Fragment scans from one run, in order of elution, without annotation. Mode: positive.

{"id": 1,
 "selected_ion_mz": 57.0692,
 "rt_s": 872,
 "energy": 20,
 "peaks": [[52.445, 100]]}

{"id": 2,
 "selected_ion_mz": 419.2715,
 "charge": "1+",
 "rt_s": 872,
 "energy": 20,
 "peaks": [[51.954, 2], [71.083, 14], [80.947, 9], [93.993, 2], [95.956, 2], [142.057, 12], [155.006, 10], [160.034, 2], [183.916, 7], [204.189, 2], [205.002, 17], [221.802, 2], [228.938, 8], [261.137, 2], [262.250, 4], [279.032, 14], [283.262, 12], [284.087, 6], [311.031, 5], [319.255, 10], [325.093, 8], [338.785, 2], [341.259, 5], [365.028, 15], [401.064, 13], [419.271, 100]]}

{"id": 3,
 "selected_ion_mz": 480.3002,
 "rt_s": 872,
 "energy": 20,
 "peaks": [[40.968, 4], [44.048, 30], [57.033, 12], [57.069, 44], [58.155, 10], [61.649, 4], [69.068, 19], [73.172, 4], [85.525, 4], [93.886, 4], [97.100, 27], [118.308, 4], [123.040, 36], [143.729, 4], [145.098, 4], [187.597, 4], [195.108, 4], [200.055, 4], [219.486, 4], [267.273, 9], [308.292, 18], [334.171, 18], [339.285, 100], [340.293, 12], [341.295, 34], [341.414, 5], [386.356, 4], [390.193, 14]]}

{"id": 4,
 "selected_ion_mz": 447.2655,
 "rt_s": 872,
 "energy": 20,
 "peaks": [[50.957, 16], [56.951, 16], [67.051, 100], [72.075, 25], [120.893, 16], [225.991, 44], [237.239, 16], [288.137, 18], [292.717, 16], [299.125, 16], [311.377, 16], [318.240, 16], [341.220, 16], [348.757, 16], [355.244, 64], [365.803, 16], [378.226, 58], [411.463, 16], [414.149, 16], [419.798, 16], [420.494, 16], [429.039, 16], [441.367, 16]]}

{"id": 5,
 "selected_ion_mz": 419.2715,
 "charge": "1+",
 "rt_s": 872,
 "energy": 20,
 "peaks": [[55.053, 11], [56.020, 19], [103.118, 4], [113.026, 4], [116.055, 21], [116.113, 4], [120.976, 20], [129.985, 19], [138.111, 4], [141.967, 4], [145.946, 4], [158.042, 14], [177.802, 4], [220.880, 23], [263.254, 15], [279.087, 9], [284.262, 8], [293.129, 17], [306.127, 12], [328.713, 15], [349.233, 4], [356.107, 10], [359.217, 9], [371.340, 4], [417.746, 4], [419.271, 100]]}

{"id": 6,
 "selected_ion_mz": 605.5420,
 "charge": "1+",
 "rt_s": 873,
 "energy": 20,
 "peaks": [[45.036, 61], [83.086, 42], [122.015, 12], [147.055, 12], [158.068, 12], [184.066, 33], [239.831, 12], [242.979, 56], [249.741, 12], [263.788, 12], [272.959, 12], [319.025, 12], [328.884, 12], [329.066, 12], [334.848, 42], [362.737, 12], [454.781, 56], [465.299, 12], [477.398, 12], [494.049, 12], [537.651, 12], [537.767, 12], [545.364, 49], [550.054, 12], [551.670, 12], [603.525, 35], [603.656, 46], [605.540, 100]]}

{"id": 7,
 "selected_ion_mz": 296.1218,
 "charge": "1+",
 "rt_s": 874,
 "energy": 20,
 "peaks": [[45.033, 100], [45.937, 13], [78.914, 13], [90.974, 63], [106.073, 13], [110.105, 65], [123.897, 13], [132.159, 13], [145.970, 37], [163.145, 35], [165.941, 13], [220.175, 13], [239.999, 13], [261.241, 13], [263.033, 13]]}

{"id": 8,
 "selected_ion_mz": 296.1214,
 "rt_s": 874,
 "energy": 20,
 "peaks": [[43.055, 100], [45.034, 91], [47.896, 13], [62.690, 13], [65.712, 13], [74.672, 13], [79.394, 13], [87.481, 13], [104.997, 13], [117.642, 13], [121.616, 13], [164.842, 13], [215.951, 91], [227.986, 13], [231.110, 13], [265.178, 13], [275.932, 13], [284.326, 13]]}

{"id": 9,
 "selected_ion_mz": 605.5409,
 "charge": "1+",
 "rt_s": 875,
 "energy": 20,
 "peaks": [[47.982, 6], [73.903, 6], [94.112, 6], [99.095, 6], [119.841, 6], [148.924, 35], [157.121, 6], [169.101, 6], [175.034, 33], [177.122, 7], [184.060, 17], [187.942, 6], [198.048, 21], [265.957, 14], [316.277, 16], [318.927, 6], [336.827, 6], [341.992, 6], [358.284, 6], [358.335, 6], [368.984, 6], [375.973, 6], [399.762, 28], [424.694, 21], [468.038, 31], [595.404, 14], [603.525, 36], [605.539, 100]]}

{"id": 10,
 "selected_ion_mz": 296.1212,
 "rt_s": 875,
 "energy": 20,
 "peaks": [[49.917, 18], [53.038, 84], [78.067, 18], [109.098, 100], [115.896, 18], [157.121, 18], [221.076, 18], [222.927, 20], [223.923, 18], [229.117, 18], [236.148, 84], [253.095, 18], [279.203, 68], [280.273, 18], [296.121, 84]]}

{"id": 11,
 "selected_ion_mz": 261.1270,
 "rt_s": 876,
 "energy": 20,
 "peaks": [[71.959, 5], [102.125, 5], [142.955, 5], [163.095, 5], [165.200, 9], [169.917, 5], [198.812, 5], [208.016, 5], [214.865, 5], [221.278, 5], [261.128, 100]]}

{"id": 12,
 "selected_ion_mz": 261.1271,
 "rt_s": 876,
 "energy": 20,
 "peaks": [[62.936, 6], [155.012, 7], [195.251, 6], [210.872, 6], [245.250, 6], [245.807, 6], [261.128, 100]]}

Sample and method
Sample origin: Homo sapiens
Instrument: Bruker TIMS tof MS
Study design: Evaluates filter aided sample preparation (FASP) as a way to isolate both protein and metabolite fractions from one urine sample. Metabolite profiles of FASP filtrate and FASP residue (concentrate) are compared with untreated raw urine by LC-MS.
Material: urine
Extract: untreated raw urine
Sample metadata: sample source: Urine; factor: Metabolite peak Area
Title: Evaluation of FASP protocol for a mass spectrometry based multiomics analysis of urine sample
